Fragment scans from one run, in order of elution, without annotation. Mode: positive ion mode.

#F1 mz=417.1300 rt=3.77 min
107.0468 = 13; 162.0563 = 21;
167.0709 = 57; 168.0754 = 15;
173.0621 = 27; 181.0499 = 32;
190.0749 = 14; 201.0514 = 11;
205.0840 = 16; 205.1225 = 11;
207.0988 = 14; 217.0769 = 16;
218.0569 = 29; 219.0667 = 12;
233.0806 = 100; 245.0746 = 12;
245.0893 = 15; 263.0923 = 17;
289.0990 = 11; 298.1438 = 11;
307.0951 = 12; 309.0679 = 12;
328.1068 = 10; 328.1208 = 20;
332.9561 = 11; 344.1486 = 11;
346.1037 = 20; 367.1215 = 26;
368.1333 = 12; 372.0999 = 53;
373.1177 = 18; 382.1019 = 12;
383.0941 = 12; 387.1513 = 35;
399.1418 = 31; 400.0904 = 18

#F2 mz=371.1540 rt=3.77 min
137.9736 = 81; 167.1056 = 41;
203.0690 = 59; 207.0641 = 53;
208.0677 = 70; 228.0814 = 41;
239.0830 = 46; 249.1649 = 44;
257.0977 = 55; 266.9972 = 51;
285.0055 = 46; 292.0734 = 50;
301.0699 = 52; 312.1208 = 66;
316.1852 = 72; 325.0912 = 41;
329.1236 = 53; 330.1605 = 41;
331.0134 = 61; 331.1203 = 73;
331.1421 = 100; 332.0660 = 48;
332.0919 = 47; 333.1657 = 94;
339.1398 = 51; 341.0962 = 57;
353.1132 = 53; 355.0727 = 41;
355.1032 = 68; 357.1667 = 42;
357.1920 = 54; 358.0782 = 47

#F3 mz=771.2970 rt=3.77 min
145.0287 = 4; 149.0253 = 2;
177.0554 = 6; 207.0634 = 3;
271.0627 = 17; 301.0704 = 100;
302.0731 = 14

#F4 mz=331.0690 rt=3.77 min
130.0609 = 11; 143.0814 = 9;
143.0958 = 13; 158.0612 = 100;
159.0658 = 20; 163.1153 = 9;
186.0592 = 10; 211.0616 = 9;
214.0503 = 18; 233.0777 = 13;
241.0820 = 11; 249.1032 = 10;
251.0904 = 21; 259.0919 = 8;
271.0970 = 38; 272.0833 = 12;
280.0588 = 8; 284.1221 = 9;
287.1137 = 9; 290.0608 = 8;
291.0414 = 10; 293.0904 = 26;
293.1154 = 9; 293.1334 = 18;
297.0932 = 9; 299.0926 = 19;
302.1382 = 10; 304.1442 = 8;
312.1224 = 57; 313.1241 = 17;
315.1560 = 13; 316.0308 = 24;
316.0755 = 8; 316.0921 = 10

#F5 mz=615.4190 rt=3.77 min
81.0721 = 8; 102.0921 = 7;
123.1163 = 6; 159.0677 = 23;
179.0730 = 6; 207.0672 = 6;
216.1220 = 100; 216.1450 = 6;
217.1264 = 18; 239.1020 = 6;
244.0159 = 5; 269.0980 = 7;
314.1899 = 7; 372.0949 = 18;
372.4177 = 6; 373.0501 = 5;
390.1121 = 5; 400.1152 = 5;
401.2618 = 36; 409.1801 = 5;
468.0089 = 8; 510.1104 = 6;
528.2526 = 8; 536.2565 = 8;
544.1954 = 5; 544.2277 = 5;
554.2410 = 15; 554.2761 = 6;
555.2436 = 6; 556.2129 = 8;
570.2302 = 10; 572.2523 = 11;
579.0527 = 6; 596.3289 = 8;
598.2231 = 16; 601.1127 = 5

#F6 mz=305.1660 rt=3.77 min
142.1246 = 16; 155.0260 = 21;
175.1064 = 21; 181.0406 = 21;
216.1258 = 22; 216.1772 = 23;
223.0426 = 27; 223.0895 = 38;
223.1258 = 22; 225.0701 = 29;
227.0356 = 50; 227.0867 = 68;
248.0107 = 75; 248.9391 = 19;
250.9812 = 19; 252.0942 = 18;
263.0262 = 32; 263.0809 = 29;
264.0371 = 24; 265.0623 = 20;
265.0956 = 21; 266.0681 = 19;
267.0851 = 36; 267.1144 = 43;
267.1242 = 19; 269.0927 = 27;
277.0759 = 100; 281.1160 = 25;
286.1466 = 32; 287.1041 = 31;
287.2089 = 18; 290.1734 = 23;
291.1580 = 18; 291.1761 = 17

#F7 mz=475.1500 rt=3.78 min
123.0464 = 11; 130.0694 = 16;
226.0455 = 13; 251.0479 = 14;
257.1111 = 14; 259.0348 = 16;
264.0578 = 14; 270.0439 = 12;
282.0253 = 17; 289.1046 = 12;
301.0692 = 16; 306.0925 = 12;
322.0258 = 15; 322.1105 = 15;
337.1778 = 13; 357.1137 = 13;
382.0885 = 16; 387.1336 = 26;
388.0498 = 13; 401.0450 = 12;
403.1633 = 12; 407.0815 = 37;
415.1503 = 12; 416.1577 = 18;
417.0784 = 48; 419.1804 = 14;
431.0846 = 23; 433.0781 = 21;
433.2035 = 12; 433.2312 = 16;
434.9531 = 12; 435.1237 = 29;
441.1049 = 23; 442.2617 = 12;
461.1459 = 15; 475.1513 = 100

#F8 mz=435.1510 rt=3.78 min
107.0510 = 12; 123.0475 = 11;
123.1192 = 18; 130.0658 = 17;
197.0418 = 15; 205.0869 = 16;
218.0582 = 16; 218.0865 = 13;
221.0778 = 14; 227.0753 = 10;
233.0799 = 76; 234.0892 = 13;
235.0977 = 11; 245.0800 = 11;
260.9938 = 37; 280.0931 = 11;
293.0606 = 25; 293.0841 = 11;
295.0918 = 10; 307.0907 = 12;
333.1302 = 15; 334.8351 = 11;
353.2275 = 10; 389.1830 = 12;
390.1832 = 10; 393.3012 = 30;
396.2703 = 27; 397.0135 = 10;
397.1558 = 16; 398.1559 = 11;
417.1541 = 100; 417.1917 = 12;
418.0887 = 10; 418.1592 = 37;
419.1761 = 10; 435.1553 = 11

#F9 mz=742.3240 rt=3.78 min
119.0511 = 16; 145.0306 = 21;
175.0392 = 51; 177.0577 = 58;
207.0654 = 100; 208.0711 = 13;
225.0741 = 12; 236.1060 = 14;
247.1242 = 13; 249.0732 = 14;
271.0510 = 10; 271.0652 = 10;
289.1287 = 9; 301.0755 = 28;
331.0987 = 11; 347.0672 = 14;
369.1133 = 54; 369.1376 = 15;
370.1237 = 10; 375.0751 = 11;
383.1515 = 11; 405.1136 = 15;
431.1297 = 10; 455.0583 = 10;
459.9226 = 11; 462.0877 = 14;
498.0133 = 11; 537.2278 = 12;
549.0435 = 13; 593.0607 = 21;
647.1313 = 12; 657.0842 = 10;
667.2093 = 11; 679.3568 = 14;
705.5061 = 10; 725.2391 = 11

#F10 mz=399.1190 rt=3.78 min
211.0375 = 31; 217.0814 = 27;
224.1163 = 23; 229.0547 = 34;
229.0716 = 30; 245.0434 = 20;
276.0430 = 24; 293.0745 = 48;
295.1456 = 22; 315.0556 = 24;
316.0331 = 21; 327.0737 = 21;
337.1992 = 42; 344.0439 = 28;
353.0980 = 36; 357.1192 = 20;
357.1729 = 26; 358.1257 = 100;
358.2172 = 20; 358.2909 = 25;
359.1103 = 34; 359.1298 = 25;
359.1769 = 29; 361.0468 = 28;
361.1312 = 20; 361.2004 = 44;
369.1222 = 39; 371.1015 = 27;
381.1337 = 37; 381.2126 = 22;
382.0964 = 24; 383.1289 = 22;
383.1607 = 24; 383.1823 = 25;
383.2056 = 26; 384.1266 = 20

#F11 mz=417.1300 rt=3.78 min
123.0440 = 9; 147.0396 = 6;
162.0578 = 8; 167.0708 = 92;
173.0605 = 19; 173.0920 = 8;
181.0512 = 21; 195.0702 = 14;
205.0850 = 11; 211.9632 = 8;
217.0874 = 9; 223.0944 = 7;
233.0785 = 33; 235.0949 = 7;
256.1144 = 7; 263.0945 = 7;
289.0275 = 15; 289.0448 = 10;
308.1404 = 6; 312.3303 = 7;
319.1828 = 18; 326.1404 = 7;
337.1939 = 100; 338.2001 = 18;
358.1241 = 10; 367.1104 = 9;
371.0383 = 8; 371.1483 = 13;
372.0982 = 7; 381.2148 = 7;
387.1382 = 24; 387.1551 = 8;
398.1320 = 9; 399.1511 = 8;
401.1897 = 6; 401.2270 = 7

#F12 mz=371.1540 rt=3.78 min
181.0549 = 2; 319.1844 = 13;
329.1483 = 2; 331.1755 = 3;
333.1484 = 2; 333.1641 = 3;
335.1792 = 16; 336.1849 = 3;
337.1949 = 100; 338.2000 = 19;
343.1281 = 3; 353.1911 = 15;
355.0704 = 2; 355.2054 = 28;
356.2162 = 3

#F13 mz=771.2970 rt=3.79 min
145.0302 = 3; 164.0698 = 3;
167.0343 = 4; 168.0123 = 3;
177.0512 = 4; 182.0774 = 4;
199.0744 = 2; 207.0661 = 10;
219.0678 = 3; 259.0741 = 3;
271.0603 = 26; 291.0820 = 3;
301.0704 = 100; 302.0706 = 7;
302.0836 = 5; 331.0744 = 6;
367.0686 = 3; 374.1347 = 3;
423.1038 = 3; 447.4923 = 2;
463.1358 = 3; 470.0862 = 3;
473.2011 = 3; 486.7295 = 5;
559.1089 = 3; 561.1721 = 4;
573.5770 = 3; 577.0576 = 4;
601.0832 = 3; 615.1795 = 3;
620.1601 = 2; 662.2972 = 6;
679.1648 = 3; 715.1627 = 4;
753.2521 = 5; 755.3138 = 3

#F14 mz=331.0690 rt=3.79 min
163.0424 = 15; 165.0345 = 20;
187.0203 = 16; 191.0330 = 13;
197.9295 = 13; 199.0090 = 18;
203.0611 = 12; 204.9482 = 12;
210.0405 = 12; 211.0413 = 36;
211.0675 = 17; 211.0794 = 28;
225.1651 = 14; 229.0208 = 17;
251.0894 = 15; 253.0793 = 16;
253.0971 = 14; 271.0947 = 100;
273.1474 = 12; 275.1271 = 14;
285.0730 = 13; 287.0921 = 23;
289.1005 = 21; 291.0452 = 15;
292.0600 = 34; 293.1013 = 20;
293.1293 = 18; 299.0923 = 53;
300.0947 = 19; 302.0853 = 14;
313.1978 = 15; 315.0576 = 14;
315.1034 = 30; 316.0932 = 18;
316.1751 = 14; 317.0927 = 13

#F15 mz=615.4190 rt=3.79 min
151.0381 = 38; 211.0443 = 40;
216.1372 = 22; 217.1255 = 26;
219.1022 = 22; 226.0904 = 22;
237.0139 = 21; 249.0757 = 33;
254.0520 = 48; 316.1616 = 28;
335.1418 = 41; 370.1297 = 30;
376.1602 = 22; 380.2007 = 39;
390.9641 = 26; 395.1212 = 43;
423.0230 = 21; 425.1389 = 24;
434.1238 = 22; 439.1948 = 28;
441.1096 = 66; 448.2725 = 47;
454.9779 = 37; 460.1502 = 48;
467.2292 = 28; 487.1177 = 58;
509.4866 = 69; 513.5880 = 29;
522.0926 = 100; 531.0960 = 37;
537.6006 = 23; 539.0359 = 21;
552.2648 = 46; 572.3293 = 39;
599.1957 = 43; 599.2965 = 26

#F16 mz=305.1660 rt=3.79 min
109.0316 = 15; 135.0800 = 15;
138.9854 = 17; 168.1052 = 16;
179.1078 = 20; 180.0673 = 18;
183.0244 = 16; 203.0827 = 20;
209.0756 = 70; 219.0609 = 17;
219.0813 = 18; 220.9911 = 18;
223.8632 = 14; 225.0308 = 21;
225.0707 = 25; 227.0399 = 85;
227.0859 = 100; 231.1108 = 14;
245.0946 = 22; 247.0894 = 27;
259.0729 = 82; 262.1528 = 19;
263.0868 = 19; 265.0249 = 18;
265.0666 = 48; 265.1028 = 33;
267.0377 = 15; 267.1111 = 35;
267.1275 = 32; 269.0923 = 47;
277.0758 = 73; 286.1782 = 14;
287.1077 = 48; 288.0503 = 21;
291.1181 = 14; 302.1944 = 32

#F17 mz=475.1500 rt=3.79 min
143.0810 = 35; 151.0348 = 40;
162.0794 = 35; 177.0564 = 42;
202.1823 = 53; 223.0242 = 45;
227.0336 = 62; 265.0531 = 50;
284.9135 = 71; 317.0799 = 47;
319.0692 = 44; 322.1044 = 40;
322.1174 = 35; 324.1414 = 41;
336.0911 = 37; 343.0181 = 58;
345.1374 = 39; 359.1281 = 56;
361.0648 = 47; 370.1970 = 51;
387.0596 = 36; 391.1065 = 40;
411.2032 = 39; 415.1311 = 40;
429.0906 = 39; 429.1479 = 100;
430.1524 = 63; 433.1492 = 50;
436.0658 = 35; 436.1516 = 43;
437.1694 = 58; 457.1173 = 51;
458.1407 = 36; 459.1628 = 38;
459.2359 = 41; 460.1891 = 39

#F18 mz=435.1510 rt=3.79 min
145.0972 = 19; 146.0798 = 17;
147.0441 = 19; 161.0655 = 31;
171.1141 = 20; 192.0341 = 19;
195.0638 = 26; 217.0506 = 34;
218.0558 = 21; 227.1453 = 21;
233.0765 = 90; 233.0868 = 26;
258.0740 = 20; 263.0883 = 28;
353.2302 = 21; 355.0018 = 17;
355.2453 = 31; 375.1428 = 29;
375.2805 = 17; 382.1181 = 28;
393.0915 = 26; 393.2120 = 18;
393.3052 = 58; 395.1333 = 31;
395.1544 = 20; 396.2635 = 42;
397.0735 = 24; 397.1440 = 27;
408.2329 = 28; 415.1574 = 22;
417.1480 = 100; 418.1521 = 30;
419.1067 = 20; 419.1205 = 21;
419.2534 = 24; 421.1786 = 28

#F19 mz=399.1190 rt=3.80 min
154.0095 = 21; 155.9839 = 63;
170.0025 = 40; 181.0511 = 18;
192.0282 = 17; 198.0334 = 48;
209.0787 = 18; 210.0353 = 41;
211.0342 = 16; 215.0875 = 19;
227.0289 = 20; 228.0448 = 32;
263.0570 = 17; 269.2010 = 16;
273.0642 = 60; 283.1104 = 20;
298.0869 = 22; 309.0821 = 27;
312.9960 = 15; 317.0251 = 23;
319.1885 = 18; 337.1938 = 100;
355.2055 = 67; 356.1216 = 19;
357.0360 = 23; 357.1294 = 20;
357.1658 = 16; 358.0194 = 15;
363.1790 = 17; 363.2220 = 18;
365.1894 = 16; 372.1577 = 15;
381.1985 = 75; 382.1886 = 17;
383.1553 = 30; 385.1521 = 16

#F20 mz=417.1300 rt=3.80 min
145.0625 = 2; 153.0547 = 3;
160.9668 = 3; 160.9907 = 9;
167.0711 = 15; 181.0462 = 10;
209.0476 = 2; 233.0766 = 3;
243.0312 = 3; 268.9257 = 3;
271.0293 = 14; 273.0475 = 2;
288.0303 = 9; 289.0373 = 57;
290.0423 = 6; 291.0367 = 24;
292.0412 = 2; 293.0321 = 6;
319.1196 = 2; 319.1865 = 25;
335.1824 = 4; 337.1953 = 100;
338.1952 = 12; 339.3589 = 2;
344.1511 = 4; 345.1258 = 3;
355.2061 = 11; 365.2104 = 3;
371.1713 = 2; 372.1368 = 11;
375.1670 = 2; 375.2013 = 2;
387.1472 = 4; 398.1313 = 3;
399.1385 = 4; 401.0687 = 2

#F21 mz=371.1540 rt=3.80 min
215.0886 = 4; 319.1832 = 13;
335.1790 = 12; 336.1863 = 2;
337.1967 = 100; 338.1952 = 16;
338.2111 = 6; 353.1905 = 42;
354.1935 = 8; 355.2068 = 36;
356.2083 = 6

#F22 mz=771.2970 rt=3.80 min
175.0404 = 26; 187.0821 = 18;
207.0641 = 41; 271.0662 = 64;
295.0554 = 19; 301.0536 = 54;
301.0710 = 100; 301.1097 = 24;
302.0802 = 24; 324.6781 = 17;
362.0759 = 19; 379.0740 = 46;
388.9734 = 21; 416.1480 = 37;
421.0934 = 19; 433.1107 = 17;
445.0791 = 18; 451.0982 = 23;
457.1103 = 18; 463.0464 = 45;
469.1212 = 28; 501.1401 = 25;
511.1200 = 28; 514.1257 = 19;
516.1343 = 22; 533.2153 = 18;
549.0958 = 17; 563.2492 = 16;
565.2098 = 18; 573.1846 = 18;
658.7415 = 23; 689.1775 = 16;
706.1291 = 18; 742.2742 = 19;
755.3241 = 21; 756.1347 = 17

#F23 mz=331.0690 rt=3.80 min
111.0790 = 41; 135.0781 = 36;
151.0397 = 34; 159.0823 = 33;
163.0420 = 34; 165.0335 = 34;
183.0116 = 33; 205.0919 = 36;
209.0423 = 52; 211.0396 = 60;
227.0575 = 37; 251.0850 = 48;
269.1870 = 33; 271.0960 = 100;
273.0840 = 57; 275.0784 = 62;
287.0955 = 43; 288.0447 = 43;
289.0492 = 45; 291.1263 = 34;
291.1487 = 42; 293.0963 = 63;
297.1265 = 33; 299.0956 = 60;
300.0954 = 47; 301.2207 = 43;
309.0505 = 55; 312.0431 = 36;
312.1607 = 34; 313.0426 = 34;
315.1582 = 64; 315.1950 = 56;
316.1498 = 36

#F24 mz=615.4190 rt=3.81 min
177.0531 = 38; 179.0642 = 50;
199.0870 = 27; 216.1224 = 28;
229.1934 = 34; 237.0088 = 27;
258.0935 = 43; 306.0893 = 41;
313.1838 = 26; 365.1471 = 48;
387.0133 = 100; 403.1903 = 36;
409.9424 = 31; 417.0449 = 37;
423.1512 = 25; 425.0867 = 32;
427.1258 = 29; 436.0963 = 29;
441.1143 = 36; 444.1053 = 45;
457.2728 = 25; 459.1684 = 34;
472.1226 = 36; 477.1170 = 43;
487.1706 = 26; 492.1743 = 61;
524.9958 = 34; 527.1096 = 26;
543.2497 = 34; 561.1011 = 34;
572.2044 = 36; 576.1994 = 33;
597.2808 = 43; 599.1940 = 42;
599.3002 = 28; 603.2524 = 43

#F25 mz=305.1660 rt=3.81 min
143.0741 = 15; 181.0444 = 12;
196.0762 = 10; 197.1319 = 15;
209.0733 = 16; 218.0410 = 18;
222.9604 = 10; 223.8683 = 14;
225.0467 = 26; 225.0791 = 18;
226.0450 = 11; 227.0150 = 9;
227.0359 = 100; 227.0876 = 33;
238.9995 = 9; 247.1300 = 9;
249.0787 = 17; 259.0782 = 33;
261.0934 = 12; 261.1456 = 11;
262.0225 = 10; 263.0344 = 10;
263.0887 = 9; 264.0681 = 9;
265.0620 = 11; 265.1012 = 38;
266.0970 = 10; 267.0418 = 14;
267.0816 = 11; 267.1284 = 11;
268.1128 = 16; 274.0894 = 11;
289.1372 = 25; 290.1190 = 10;
290.2100 = 49

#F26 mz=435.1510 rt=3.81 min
89.0640 = 53; 95.8856 = 36;
183.0320 = 25; 194.0329 = 36;
227.0365 = 26; 264.9791 = 24;
281.0944 = 33; 309.1811 = 44;
326.0495 = 36; 348.1783 = 35;
352.0287 = 32; 357.0787 = 30;
357.1215 = 36; 365.0078 = 32;
374.1977 = 48; 377.0823 = 27;
379.1387 = 53; 389.1495 = 100;
389.1819 = 49; 393.1800 = 26;
393.2936 = 47; 394.2408 = 54;
395.1160 = 25; 395.1417 = 28;
396.2756 = 40; 397.1846 = 40;
415.1389 = 25; 416.2377 = 25;
417.1033 = 25; 417.1564 = 90;
417.2628 = 44; 418.1705 = 33;
419.2398 = 41; 420.1987 = 25;
420.2424 = 40; 421.1530 = 49

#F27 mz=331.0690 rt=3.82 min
133.0650 = 62; 159.0820 = 20;
176.0719 = 15; 177.0910 = 88;
215.0882 = 29; 227.0424 = 12;
229.0785 = 21; 234.1426 = 39;
234.1564 = 56; 243.0984 = 26;
251.0023 = 13; 259.0948 = 12;
273.0734 = 100; 283.0517 = 12;
289.0110 = 15; 289.0316 = 12;
289.1329 = 14; 290.0732 = 14;
290.1051 = 16; 291.0031 = 18;
291.0796 = 22; 291.1002 = 16;
291.1165 = 13; 292.0251 = 14;
292.1438 = 17; 293.0946 = 11;
294.1052 = 13; 302.1673 = 17;
313.1115 = 11; 315.0896 = 14;
315.1911 = 68; 316.1434 = 33;
316.2048 = 29

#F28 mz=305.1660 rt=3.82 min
105.0342 = 26; 119.0880 = 31;
141.0673 = 30; 149.9752 = 48;
165.0143 = 37; 177.9691 = 49;
178.1241 = 26; 183.0164 = 25;
188.0023 = 49; 203.0253 = 25;
209.0377 = 25; 216.1115 = 27;
219.0691 = 25; 221.0757 = 33;
225.0241 = 24; 225.0607 = 62;
227.0325 = 86; 227.0482 = 45;
227.0906 = 28; 245.0809 = 24;
247.0566 = 29; 250.0622 = 33;
265.0331 = 35; 265.0974 = 100;
266.9937 = 30; 267.0568 = 55;
267.1075 = 28; 268.0989 = 29;
268.1216 = 36; 287.0766 = 27;
287.1582 = 24; 287.1838 = 24;
288.1403 = 86; 290.2077 = 89;
292.0177 = 44

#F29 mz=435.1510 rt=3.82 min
91.0534 = 14; 144.0814 = 14;
150.0648 = 11; 160.0677 = 15;
165.0596 = 12; 167.0675 = 20;
181.0478 = 32; 187.1106 = 14;
192.7745 = 14; 193.0836 = 100;
205.0945 = 23; 211.0962 = 70;
233.0730 = 18; 251.0902 = 11;
291.1073 = 26; 329.1320 = 11;
348.9764 = 11; 349.1015 = 15;
350.0787 = 14; 353.2118 = 34;
355.2349 = 22; 373.0937 = 15;
389.1608 = 23; 393.2939 = 14;
394.1275 = 19; 395.9510 = 16;
396.2657 = 32; 397.1352 = 27;
397.2739 = 11; 401.2130 = 12;
417.1507 = 24; 418.1866 = 19;
418.2535 = 20; 419.1641 = 13;
419.1913 = 24; 424.1062 = 12

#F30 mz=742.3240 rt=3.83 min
117.0297 = 17; 145.0283 = 32;
166.0566 = 37; 177.0546 = 46;
246.0813 = 18; 271.0585 = 100;
392.0914 = 14; 399.1493 = 21;
403.0810 = 24; 404.1737 = 10;
410.0855 = 13; 419.1232 = 15;
421.0894 = 19; 427.0913 = 10;
427.2858 = 13; 439.1073 = 11;
445.1142 = 32; 447.1126 = 9;
450.8825 = 17; 458.1334 = 16;
461.6518 = 18; 463.1078 = 9;
465.1187 = 12; 475.0956 = 9;
492.0310 = 9; 493.1085 = 11;
494.1211 = 9; 495.1157 = 17;
511.1299 = 15; 516.1663 = 14;
533.0820 = 10; 568.5151 = 10;
579.4982 = 16; 667.8816 = 15;
689.3670 = 9; 727.8222 = 16

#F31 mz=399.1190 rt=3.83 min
120.0251 = 21; 167.0694 = 28;
177.0585 = 26; 177.0906 = 23;
181.0501 = 35; 191.0566 = 16;
200.1619 = 15; 259.1125 = 17;
261.1402 = 16; 270.0566 = 22;
278.1584 = 19; 282.1198 = 17;
293.0317 = 25; 299.2028 = 17;
316.1265 = 29; 317.0129 = 15;
341.1199 = 24; 341.1472 = 18;
344.0139 = 17; 352.1492 = 20;
354.1076 = 25; 355.0511 = 16;
357.0643 = 14; 357.1239 = 27;
358.0731 = 24; 359.0796 = 16;
359.1112 = 15; 359.1357 = 50;
359.2191 = 100; 360.2231 = 41;
365.1078 = 26; 381.1239 = 41;
381.1671 = 16; 383.1039 = 23;
383.1341 = 16; 399.1237 = 15

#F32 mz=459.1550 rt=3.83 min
189.0506 = 2; 219.0504 = 2;
219.0628 = 5; 232.0715 = 3;
233.0723 = 4; 234.0869 = 93;
235.0908 = 13; 236.0963 = 2;
411.1310 = 4; 428.1411 = 3;
429.1508 = 8; 459.1605 = 100

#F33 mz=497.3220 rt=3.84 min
116.1064 = 16; 123.1185 = 2;
182.1171 = 6; 184.0720 = 6;
184.1754 = 2; 186.0611 = 3;
198.1833 = 3; 223.0561 = 3;
232.0693 = 6; 234.0922 = 3;
275.9753 = 5; 285.1541 = 2;
306.0049 = 3; 315.1003 = 4;
317.1063 = 3; 317.1234 = 4;
328.1262 = 4; 334.1182 = 2;
339.1129 = 3; 343.0813 = 2;
363.1924 = 3; 378.0900 = 3;
399.1304 = 14; 409.2486 = 2;
411.0664 = 2; 418.1390 = 3;
440.1235 = 2; 444.0869 = 4;
444.1082 = 3; 459.1375 = 3;
459.1661 = 21; 465.1363 = 5;
478.1542 = 3; 478.1799 = 3;
481.1808 = 4; 497.3223 = 100

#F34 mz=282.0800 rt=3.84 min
109.1013 = 2; 159.0210 = 4;
161.0573 = 2; 185.0704 = 6;
195.0539 = 2; 197.0777 = 6;
211.1565 = 2; 223.0929 = 2;
225.0681 = 6; 241.0703 = 5;
241.1009 = 100; 242.1063 = 16;
243.0786 = 6; 259.1123 = 7;
263.0731 = 3; 265.0935 = 4;
267.0843 = 2

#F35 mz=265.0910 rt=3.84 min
137.0053 = 18; 160.9538 = 23;
160.9664 = 23; 161.0633 = 45;
161.9702 = 17; 167.0659 = 16;
178.9772 = 16; 181.0763 = 19;
183.0555 = 26; 185.0419 = 21;
191.1119 = 16; 204.9482 = 77;
205.0771 = 33; 205.8987 = 22;
206.9341 = 34; 207.1002 = 100;
215.0233 = 18; 222.9668 = 49;
223.0529 = 22; 223.0675 = 19;
223.0925 = 66; 225.0699 = 64;
227.0546 = 25; 227.0828 = 49;
234.0117 = 26; 234.0388 = 25;
235.0788 = 16; 237.1649 = 20;
238.1249 = 18; 247.1069 = 21;
247.1294 = 32; 249.0703 = 23;
250.0700 = 16; 251.0405 = 22;
265.0894 = 89

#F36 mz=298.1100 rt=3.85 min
130.0695 = 20; 149.0622 = 9;
157.0754 = 20; 159.0823 = 11;
159.0972 = 9; 170.0669 = 9;
185.0681 = 25; 193.0830 = 10;
195.0660 = 6; 211.1535 = 8;
213.0005 = 7; 216.0656 = 6;
218.8577 = 7; 225.0706 = 7;
225.1322 = 7; 239.0768 = 13;
241.0993 = 14; 253.1400 = 12;
256.2646 = 8; 257.0898 = 19;
257.1078 = 9; 259.0730 = 10;
259.1115 = 9; 260.0780 = 6;
263.1714 = 7; 270.0878 = 11;
270.1595 = 100; 271.1002 = 6;
271.1598 = 10; 280.1110 = 10;
281.0545 = 12; 281.0959 = 8;
283.1103 = 11; 284.0722 = 8;
284.0981 = 8; 298.1060 = 12

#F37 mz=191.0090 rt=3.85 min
68.9942 = 39; 79.0571 = 82;
105.0688 = 46; 105.9763 = 33;
109.9468 = 54; 111.9631 = 64;
118.0366 = 41; 119.0886 = 34;
130.0438 = 47; 131.0809 = 39;
132.0814 = 53; 137.0656 = 37;
138.0870 = 34; 144.0645 = 51;
147.1153 = 38; 149.0162 = 51;
149.0575 = 56; 150.0622 = 50;
150.9709 = 51; 151.0518 = 51;
151.9536 = 35; 152.0048 = 100;
163.0792 = 42; 172.0376 = 37;
173.0538 = 91; 174.0923 = 32;
175.0403 = 49

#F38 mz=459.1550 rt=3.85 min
89.0620 = 13; 161.0859 = 5;
189.1294 = 7; 199.0168 = 7;
219.0639 = 12; 233.0715 = 6;
234.0865 = 100; 235.0957 = 33;
239.1046 = 12; 248.1070 = 5;
267.0532 = 5; 276.0487 = 7;
288.1147 = 5; 300.0474 = 11;
331.0597 = 6; 345.0976 = 6;
347.0612 = 5; 369.0879 = 6;
372.0776 = 9; 387.7368 = 7;
401.0724 = 6; 401.1569 = 7;
402.0877 = 10; 412.1218 = 5;
416.1311 = 5; 417.1273 = 7;
419.1209 = 10; 419.1685 = 7;
428.1388 = 11; 429.1468 = 16;
443.1347 = 6; 443.1770 = 9;
443.2581 = 6

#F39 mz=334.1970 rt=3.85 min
81.0688 = 13; 132.0922 = 13;
161.1393 = 14; 171.1152 = 12;
177.0938 = 16; 181.0465 = 14;
191.0789 = 13; 195.1222 = 15;
245.2517 = 13; 247.1058 = 12;
253.0470 = 15; 254.1056 = 13;
255.0865 = 13; 257.0800 = 15;
269.1921 = 12; 273.1536 = 11;
277.1086 = 14; 287.0316 = 11;
291.1015 = 24; 292.0761 = 48;
293.0969 = 41; 294.1023 = 12;
294.1381 = 15; 295.0771 = 100;
295.1084 = 14; 296.0835 = 25;
296.9111 = 13; 301.1864 = 11;
305.0808 = 15; 307.1002 = 20;
316.1432 = 18; 316.1913 = 11;
317.1657 = 15; 319.0818 = 15;
319.1801 = 11; 319.2339 = 17

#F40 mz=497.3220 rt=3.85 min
116.1055 = 22; 119.0508 = 8;
177.0523 = 7; 184.0696 = 14;
184.0824 = 8; 202.0329 = 6;
229.1487 = 11; 240.0813 = 15;
271.9697 = 6; 280.0442 = 7;
348.1713 = 10; 350.0648 = 10;
363.1186 = 6; 373.1114 = 13;
384.0435 = 9; 399.0710 = 6;
401.1927 = 6; 410.2830 = 7;
415.0626 = 13; 427.0229 = 14;
429.1438 = 9; 440.0400 = 7;
455.1421 = 19; 459.1623 = 9;
459.2047 = 13; 461.2190 = 7;
462.2652 = 6; 465.3095 = 9;
473.8910 = 7; 478.3040 = 8;
479.1609 = 8; 480.1635 = 8;
481.1615 = 6; 482.1286 = 6;
482.1552 = 12; 497.3182 = 100

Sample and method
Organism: Lecanicillium psalliotae
MS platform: Xevo TQ MS
Sample: medium: brown rice; strain: H35
Project: L psaliote H35 pure compared on three substrates
